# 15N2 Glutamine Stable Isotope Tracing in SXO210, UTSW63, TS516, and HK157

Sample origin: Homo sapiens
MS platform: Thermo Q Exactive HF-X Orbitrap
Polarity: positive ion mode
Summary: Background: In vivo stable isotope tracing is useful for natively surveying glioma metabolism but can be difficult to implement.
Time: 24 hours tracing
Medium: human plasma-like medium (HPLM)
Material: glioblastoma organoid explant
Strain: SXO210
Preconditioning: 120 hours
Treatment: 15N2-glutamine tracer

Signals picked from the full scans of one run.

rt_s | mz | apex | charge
117 | 572.370 | 6.0e5 | -
117 | 568.339 | 5.4e5 | 1
117 | 133.086 | 4.6e5 | -
117 | 792.497 | 4.5e5 | -
117 | 460.238 | 4.0e5 | -
117 | 796.582 | 3.1e5 | -
117 | 106.839 | 2.4e5 | -
118 | 426.380 | 1.2e6 | -
118 | 658.554 | 1.0e6 | -
118 | 400.362 | 7.8e5 | -
118 | 114.037 | 6.9e5 | -
118 | 403.350 | 5.5e5 | -
118 | 636.570 | 4.5e5 | -
118 | 426.429 | 4.1e5 | -
118 | 72.492 | 1.8e5 | -
119 | 426.525 | 6.5e5 | -
119 | 630.523 | 6.3e5 | -
119 | 199.180 | 3.5e5 | -
119 | 607.527 | 3.3e5 | -
119 | 357.087 | 3.1e5 | -
119 | 410.325 | 2.9e5 | -
120 | 173.078 | 1.2e6 | -
120 | 400.191 | 5.9e5 | -
120 | 352.132 | 5.8e5 | -
120 | 614.586 | 5.2e5 | -
121 | 612.570 | 1.4e6 | 1
121 | 586.555 | 7.7e5 | -
121 | 100.085 | 4.0e5 | -
121 | 122.096 | 3.0e5 | -
121 | 80.323 | 2.3e5 | -
123 | 635.558 | 1.0e6 | -
123 | 431.383 | 6.5e5 | -
123 | 585.543 | 5.3e5 | -
124 | 166.097 | 1.3e6 | -
124 | 606.524 | 9.0e5 | -
124 | 420.311 | 4.9e5 | -
124 | 754.536 | 3.3e5 | -
124 | 398.178 | 2.7e5 | -
124 | 336.192 | 1.8e5 | -
125 | 300.289 | 1.2e6 | -
